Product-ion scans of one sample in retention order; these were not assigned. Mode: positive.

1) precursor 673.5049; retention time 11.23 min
673.5004 <50>
671.4899 <13>
585.4540 <10>
383.3180 <20>
381.2942 <7>
339.2883 <8>
275.1959 <8>
274.1912 <19>
273.1884 <100>
245.1570 <7>

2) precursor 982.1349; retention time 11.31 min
982.1345 <100>
938.6035 <2>
895.0806 <2>
894.5799 <5>
894.0784 <5>
601.5108 <2>
299.2249 <2>
284.2672 <6>
283.2639 <37>
133.0861 <2>

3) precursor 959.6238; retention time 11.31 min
959.6198 <100>
916.0976 <2>
873.0822 <2>
872.5713 <3>
872.0691 <2>
871.5676 <2>
285.2725 <1>
284.2695 <6>
283.2631 <33>
133.0849 <4>

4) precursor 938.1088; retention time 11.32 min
938.1071 <100>
850.5599 <1>
601.5159 <3>
575.5009 <1>
525.2902 <1>
337.1684 <1>
285.2739 <1>
284.2678 <8>
283.2633 <33>
133.0851 <2>

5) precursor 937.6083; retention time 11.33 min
937.6064 <100>
850.0587 <1>
603.5367 <2>
602.5125 <2>
601.5162 <3>
337.1652 <1>
284.2678 <5>
283.2642 <28>
177.1119 <1>
133.0870 <2>

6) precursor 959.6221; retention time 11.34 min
959.6191 <100>
916.1012 <2>
915.6011 <1>
872.5760 <2>
872.0648 <3>
871.5670 <3>
587.4128 <1>
284.2650 <4>
283.2640 <24>
133.0859 <3>

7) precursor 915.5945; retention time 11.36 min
915.5930 <100>
913.6242 <1>
871.5540 <1>
828.0316 <1>
601.5153 <1>
285.2766 <1>
284.2654 <4>
283.2634 <23>
133.0864 <1>
89.0600 <1>

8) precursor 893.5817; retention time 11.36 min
893.5797 <100>
850.0566 <1>
437.2366 <1>
285.2779 <1>
284.2659 <6>
283.2633 <24>
217.1028 <1>
177.1134 <1>
133.0869 <2>
89.0593 <2>

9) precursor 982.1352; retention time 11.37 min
982.1348 <100>
938.6108 <4>
938.1174 <3>
937.6088 <4>
895.0803 <10>
894.5844 <22>
894.0823 <21>
893.5840 <6>
284.2681 <4>
283.2647 <15>

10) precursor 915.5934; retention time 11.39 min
915.5928 <100>
872.0762 <1>
871.5575 <1>
828.5493 <1>
828.0410 <1>
827.5374 <1>
284.2677 <3>
283.2632 <16>
133.0842 <1>
89.0604 <1>

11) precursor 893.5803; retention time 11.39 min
893.5795 <100>
850.5510 <1>
850.0632 <1>
849.5601 <1>
287.1481 <1>
284.2668 <3>
283.2640 <15>
177.1094 <1>
133.0855 <1>
89.0607 <1>

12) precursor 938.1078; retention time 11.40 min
938.1088 <100>
894.5811 <2>
894.0777 <3>
893.5850 <2>
851.0564 <2>
850.5610 <3>
850.0529 <3>
601.5218 <2>
284.2676 <3>
283.2631 <12>

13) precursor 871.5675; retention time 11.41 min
871.5673 <100>
869.5522 <1>
827.5360 <1>
284.2677 <3>
283.2635 <16>
255.2350 <1>
133.0867 <1>
89.0589 <1>

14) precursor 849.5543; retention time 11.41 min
849.5531 <100>
847.5492 <1>
285.2688 <1>
284.2687 <4>
283.2635 <18>
239.2379 <1>
184.0691 <1>
177.1146 <1>
133.0869 <1>

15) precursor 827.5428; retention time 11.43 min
827.5405 <100>
826.0207 <1>
601.5225 <1>
311.2959 <1>
284.2684 <4>
283.2635 <15>
184.0741 <3>
177.1120 <1>
133.0856 <1>
89.0612 <1>

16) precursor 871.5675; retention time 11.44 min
871.5662 <100>
828.0383 <1>
827.5474 <1>
284.2687 <3>
283.2641 <12>
89.0612 <1>

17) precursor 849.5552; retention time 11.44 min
849.5535 <100>
805.5286 <1>
284.2681 <3>
283.2641 <14>
177.1109 <1>
133.0864 <1>

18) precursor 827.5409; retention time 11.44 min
827.5412 <100>
603.5340 <1>
284.2649 <2>
283.2632 <11>
255.2318 <1>
184.0741 <3>
133.0854 <1>

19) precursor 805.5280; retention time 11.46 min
805.5276 <100>
803.5493 <1>
603.5381 <1>
602.5276 <1>
601.5213 <2>
340.1798 <1>
284.2686 <3>
283.2627 <12>
184.0733 <5>
133.0859 <1>

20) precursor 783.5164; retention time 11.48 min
783.5135 <100>
781.5699 <2>
781.1862 <4>
780.5484 <3>
601.5180 <2>
337.1693 <2>
284.2721 <2>
283.2630 <18>
185.0766 <6>
184.0737 <44>

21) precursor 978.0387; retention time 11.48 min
915.5857 <3>
896.0886 <4>
895.5923 <9>
895.0870 <25>
894.5819 <54>
894.0805 <76>
893.5784 <100>
850.0452 <4>

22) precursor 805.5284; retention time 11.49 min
805.5274 <100>
679.4799 <1>
603.5353 <1>
601.5138 <2>
285.2722 <1>
284.2701 <1>
283.2636 <12>
185.0750 <1>
184.0731 <4>
81.0691 <1>

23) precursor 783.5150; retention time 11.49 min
783.5150 <100>
780.5492 <5>
645.5519 <2>
601.5219 <3>
337.1694 <2>
284.2663 <3>
283.2625 <15>
185.0742 <8>
184.0739 <53>
125.0000 <2>

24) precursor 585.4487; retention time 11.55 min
585.4489 <100>
558.0186 <4>
530.3883 <4>
529.3833 <6>
283.2659 <2>
282.2791 <3>

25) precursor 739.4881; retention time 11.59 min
739.4900 <100>
736.5363 <6>
603.5325 <26>
493.4154 <7>
439.3940 <6>
308.2891 <6>
306.2809 <13>
304.2674 <6>
283.2653 <8>
184.0732 <53>

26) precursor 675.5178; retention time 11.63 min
675.5164 <100>
673.5087 <5>
673.4526 <5>
587.4644 <8>
559.4225 <5>
447.3089 <9>
355.2829 <6>
321.2380 <12>
293.2083 <8>
211.2022 <5>

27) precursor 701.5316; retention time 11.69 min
701.5347 <100>
699.6306 <5>
699.5155 <10>
698.5372 <4>
613.4785 <5>
419.2759 <9>
409.3311 <8>
355.0677 <6>
293.2074 <7>
184.0730 <4>

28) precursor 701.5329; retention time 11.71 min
701.5335 <100>
699.5112 <9>
698.5289 <3>
613.4781 <10>
429.0879 <4>
419.2819 <7>
319.2255 <4>
294.2102 <3>
293.2106 <17>
184.0718 <7>

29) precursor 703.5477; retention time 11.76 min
703.5469 <100>
701.5314 <72>
701.4452 <4>
445.2953 <5>
421.2932 <4>
409.3284 <10>
319.2285 <9>
295.2248 <4>
293.2098 <8>
184.0749 <17>

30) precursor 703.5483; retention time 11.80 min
703.5498 <74>
701.5325 <100>
616.5018 <5>
613.4809 <9>
445.2951 <11>
383.3177 <4>
321.2403 <5>
320.2283 <5>
319.2230 <13>
184.0730 <9>

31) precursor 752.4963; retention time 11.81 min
752.4967 <100>
711.3772 <4>
710.3929 <2>
709.3677 <5>
283.2571 <2>
184.0785 <5>

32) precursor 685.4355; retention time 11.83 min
685.5763 <1>
685.4356 <100>
685.3255 <1>

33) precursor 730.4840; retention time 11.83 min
730.4817 <90>
728.5493 <9>
727.5490 <15>
688.4438 <5>
687.4431 <26>
686.4409 <100>
685.4341 <12>
283.2647 <4>
184.0742 <5>

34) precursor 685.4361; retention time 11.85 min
685.4358 <100>

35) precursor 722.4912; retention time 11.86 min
686.4387 <30>
685.4354 <100>
664.4556 <7>
663.4521 <14>
608.3932 <8>
607.3910 <17>
552.3321 <7>
551.3282 <20>
496.2687 <6>
495.2668 <17>

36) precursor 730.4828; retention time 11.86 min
730.4813 <2>
688.4462 <4>
687.4427 <29>
686.4394 <100>
685.4354 <14>

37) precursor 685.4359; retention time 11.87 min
685.4358 <100>

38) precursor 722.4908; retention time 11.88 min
686.4392 <29>
685.4357 <100>
664.4575 <8>
663.4520 <15>
608.3952 <9>
607.3901 <23>
552.3321 <9>
551.3286 <25>
496.2704 <7>
495.2667 <23>

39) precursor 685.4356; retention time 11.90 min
685.4355 <100>

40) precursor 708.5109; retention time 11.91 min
664.4543 <48>
663.4521 <74>
608.3940 <45>
607.3920 <85>
552.3297 <38>
551.3316 <100>
496.2696 <33>
495.2677 <75>
439.2023 <19>
184.0740 <15>

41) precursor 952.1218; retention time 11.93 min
952.1230 <100>
886.0873 <2>
885.5839 <2>
864.5673 <2>
864.0865 <2>
603.5297 <2>
602.5245 <2>
601.5182 <4>
337.1669 <2>
283.2629 <3>

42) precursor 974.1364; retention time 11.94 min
974.1371 <100>
930.1085 <1>
929.6240 <2>
909.0992 <1>
908.5998 <2>
908.0872 <3>
907.5928 <3>
886.5836 <4>
886.0834 <3>
311.2962 <2>

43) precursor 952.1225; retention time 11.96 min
952.1226 <100>
907.5929 <1>
886.0782 <2>
885.5866 <2>
864.5751 <1>
603.5375 <1>
602.5298 <1>
601.5171 <3>
311.2957 <3>
283.2617 <2>

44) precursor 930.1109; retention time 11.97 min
930.1100 <100>
886.0873 <1>
864.5729 <1>
864.0725 <1>
603.5365 <1>
602.5225 <1>
601.5181 <1>
312.2953 <1>
311.2967 <1>
283.2643 <2>

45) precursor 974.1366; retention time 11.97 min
974.1368 <100>
930.1215 <2>
929.6172 <2>
908.5966 <4>
908.1004 <4>
907.6027 <4>
886.5815 <3>
886.0907 <3>
311.2929 <3>
283.2665 <2>

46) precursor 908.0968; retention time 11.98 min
908.0966 <100>
905.5789 <1>
842.5576 <1>
842.0611 <1>
311.2965 <2>
283.2640 <2>
133.0865 <1>

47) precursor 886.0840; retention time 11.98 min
886.0846 <100>
842.0611 <1>
820.0485 <1>
819.5471 <1>
311.2960 <3>
283.2621 <2>

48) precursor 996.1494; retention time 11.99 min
996.1500 <100>
952.6232 <3>
952.1193 <4>
931.1105 <3>
930.6120 <7>
930.1107 <8>
929.6041 <10>
909.1075 <4>
908.6005 <9>
908.1014 <9>

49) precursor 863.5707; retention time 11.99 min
863.5710 <100>
862.0601 <1>
311.2952 <2>
283.2636 <3>

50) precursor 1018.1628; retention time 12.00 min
1018.1623 <100>
974.1352 <5>
973.6335 <4>
952.6259 <10>
952.1253 <14>
951.6227 <15>
931.1099 <8>
930.6174 <15>
930.1105 <26>
929.5991 <7>

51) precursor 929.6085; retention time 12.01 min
929.6091 <100>
886.5909 <1>
886.0823 <1>
885.5841 <1>
864.5718 <1>
864.0637 <2>
863.5721 <2>
842.0588 <1>
311.2957 <2>
283.2619 <2>

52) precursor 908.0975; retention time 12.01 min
908.0963 <100>
906.0629 <1>
864.0712 <1>
863.5612 <1>
842.0593 <1>
841.5527 <1>
312.3017 <1>
311.2958 <2>
283.2643 <2>

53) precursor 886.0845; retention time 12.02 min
886.0829 <100>
819.5441 <1>
312.2970 <1>
311.2934 <3>
283.2649 <2>

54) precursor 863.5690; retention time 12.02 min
863.5681 <100>
861.5272 <1>
311.2967 <2>
283.2648 <2>

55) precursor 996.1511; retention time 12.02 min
996.1489 <100>
952.1306 <4>
951.6179 <5>
930.6102 <9>
930.1096 <10>
929.6047 <13>
909.0978 <7>
908.5964 <11>
908.1002 <10>
907.5893 <4>

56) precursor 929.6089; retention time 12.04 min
929.6093 <100>
886.0823 <2>
885.5771 <2>
864.5759 <1>
864.0710 <3>
863.5682 <3>
842.5566 <1>
842.0591 <1>
311.2942 <2>
283.2625 <1>

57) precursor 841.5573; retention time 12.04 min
841.5563 <100>
838.5359 <1>
798.0302 <1>
311.2923 <2>
283.2638 <1>

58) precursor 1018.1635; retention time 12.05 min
1018.1614 <100>
974.1506 <5>
952.6238 <11>
952.1211 <18>
951.6228 <25>
931.1093 <11>
930.6124 <29>
930.1083 <25>
929.6091 <5>
907.5983 <5>

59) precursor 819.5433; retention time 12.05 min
819.5420 <100>
311.2964 <3>
283.2615 <2>

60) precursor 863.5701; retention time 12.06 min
863.5696 <100>
820.0592 <1>
819.5372 <1>
797.5275 <1>
311.2967 <2>
283.2642 <2>

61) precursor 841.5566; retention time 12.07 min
841.5561 <100>
776.0123 <1>
311.2964 <1>
283.2632 <2>

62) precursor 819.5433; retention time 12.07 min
819.5425 <100>
312.3046 <1>
311.2923 <3>
283.2595 <1>

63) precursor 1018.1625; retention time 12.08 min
1018.1641 <100>
953.1241 <8>
952.6241 <9>
952.1244 <24>
951.6200 <23>
931.1165 <15>
930.6157 <21>
930.1085 <32>
929.6066 <7>
886.0834 <7>

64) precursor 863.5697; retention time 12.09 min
863.5689 <100>
820.0418 <1>
797.5316 <1>
311.2957 <3>
283.2631 <1>

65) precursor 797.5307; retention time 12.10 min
797.5311 <100>
716.1275 <1>
601.5179 <2>
311.2996 <2>
283.2625 <2>
184.0741 <3>

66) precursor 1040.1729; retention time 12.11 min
1040.1771 <100>
974.1357 <11>
973.6335 <30>
953.6394 <10>
953.1246 <18>
952.6273 <38>
952.1224 <43>
951.6227 <10>
929.6100 <11>
864.0740 <11>

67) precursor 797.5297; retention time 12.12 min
797.5311 <100>
601.5135 <1>
311.2974 <1>
283.2613 <2>
184.0731 <3>
109.0987 <1>

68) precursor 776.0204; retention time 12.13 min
776.0182 <100>
773.6161 <5>
773.5180 <4>
641.5070 <4>
473.2331 <6>
311.2965 <3>
283.2633 <4>
184.0741 <20>

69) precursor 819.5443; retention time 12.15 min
819.5443 <100>
601.5161 <1>
337.1642 <1>
312.2951 <1>
311.2953 <1>
283.2646 <1>

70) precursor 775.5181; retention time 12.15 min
775.5151 <100>
642.5136 <2>
641.5093 <6>
473.2321 <4>
337.1659 <3>
299.0555 <2>
184.0741 <16>

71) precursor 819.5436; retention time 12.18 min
819.5434 <100>
816.5316 <1>
753.5097 <1>
601.5134 <1>
311.2938 <2>
283.2660 <2>
184.0735 <1>
109.1017 <1>

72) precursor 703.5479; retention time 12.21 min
703.5486 <100>
701.5272 <8>
447.3170 <6>
359.0283 <5>
355.0710 <8>
323.2545 <9>
321.2419 <7>
285.0151 <7>
184.0749 <11>
123.0450 <6>

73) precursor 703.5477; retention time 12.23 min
703.5498 <100>
701.4440 <11>
700.5891 <6>
615.4932 <8>
449.3223 <7>
383.3177 <7>
355.0693 <7>
321.2438 <17>
285.0126 <6>
184.0717 <17>

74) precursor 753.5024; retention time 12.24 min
753.5023 <100>
750.5228 <6>
711.3766 <15>
709.3777 <10>
433.2345 <8>
306.2791 <6>
184.0746 <19>

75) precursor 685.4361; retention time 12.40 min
685.4346 <100>
683.4261 <9>
412.3419 <5>
411.3445 <5>
383.3188 <7>

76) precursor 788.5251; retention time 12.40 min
788.5286 <100>
785.6292 <6>
184.0737 <6>

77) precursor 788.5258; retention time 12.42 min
788.5226 <100>
184.0740 <12>

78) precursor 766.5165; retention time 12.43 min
766.5128 <100>
763.0082 <3>
184.0731 <7>
146.9815 <4>
120.9643 <3>

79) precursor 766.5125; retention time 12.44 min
766.5131 <100>
707.4916 <3>
184.0742 <2>

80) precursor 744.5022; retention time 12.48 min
744.4984 <100>
604.5331 <3>
603.5328 <5>
185.0755 <4>
184.0750 <19>

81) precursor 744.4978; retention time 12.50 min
744.5008 <100>
606.4869 <2>
605.4632 <2>
604.5347 <2>
603.5279 <5>
283.2607 <3>
184.0731 <15>

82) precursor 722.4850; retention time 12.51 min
722.4851 <100>
686.4411 <6>
685.4361 <15>
411.3484 <4>

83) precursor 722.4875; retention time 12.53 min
722.4852 <100>
686.4351 <4>
685.4302 <9>

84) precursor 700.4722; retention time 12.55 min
700.4744 <100>
631.4866 <5>
356.0710 <5>
209.0829 <5>

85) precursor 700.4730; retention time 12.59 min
700.4731 <100>
697.3478 <1>

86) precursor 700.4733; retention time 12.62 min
700.4725 <100>
384.3235 <2>
383.3132 <3>
311.2975 <3>

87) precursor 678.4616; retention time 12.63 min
678.4594 <100>
383.3150 <3>
184.0726 <4>

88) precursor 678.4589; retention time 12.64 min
678.4606 <100>
577.5223 <2>

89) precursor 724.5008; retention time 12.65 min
724.4989 <100>
722.9808 <14>
722.4901 <12>
686.4377 <4>
685.4291 <10>
661.5434 <3>
411.3487 <4>
409.3329 <3>
383.3156 <8>

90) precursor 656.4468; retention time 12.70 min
656.4485 <100>

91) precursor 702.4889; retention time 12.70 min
702.4866 <100>
700.9716 <16>
700.4734 <9>
355.0737 <4>
223.0619 <5>
184.0752 <4>

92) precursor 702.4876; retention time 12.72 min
702.4880 <100>
700.9849 <6>
700.4758 <9>
355.0719 <2>
184.0723 <3>
123.0418 <3>

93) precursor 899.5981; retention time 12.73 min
899.5968 <100>
311.2891 <5>

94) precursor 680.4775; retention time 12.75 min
680.4751 <100>
678.9605 <5>
678.4608 <10>
677.4855 <4>
617.5039 <3>
319.2275 <3>
123.0427 <4>

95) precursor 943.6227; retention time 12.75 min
943.6256 <100>
878.5721 <5>
878.0909 <3>
856.5864 <4>
856.0688 <4>
311.2936 <4>

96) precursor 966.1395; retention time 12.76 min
966.1357 <100>
900.0938 <4>
899.6020 <6>
878.5917 <4>
878.0892 <5>

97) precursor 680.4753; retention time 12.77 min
680.4746 <100>
678.9616 <4>
678.4584 <6>
677.4618 <3>
617.5043 <3>
409.3423 <3>
184.0727 <4>

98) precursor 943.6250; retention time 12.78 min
943.6255 <100>
879.0981 <2>
878.0924 <3>
877.5878 <6>
856.5840 <3>

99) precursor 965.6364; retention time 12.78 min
965.6388 <100>
900.6023 <4>
900.0964 <5>
899.6124 <4>
878.5882 <4>
878.0837 <6>
877.5846 <6>

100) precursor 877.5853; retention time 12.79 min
877.5836 <100>
876.5643 <2>

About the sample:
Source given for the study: food metagenome
Mass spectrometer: maXis
Preparation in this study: Ethanol extraction of food and beverage samples; C18 reversed-phase UHPLC; Bruker maXis Impact Q-TOF; positive polarity LC-MS/MS with ramped collision energies.
Run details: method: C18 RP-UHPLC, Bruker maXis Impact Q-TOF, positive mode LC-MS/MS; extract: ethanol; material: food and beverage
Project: Global Foodomics dataset 3500
Accession: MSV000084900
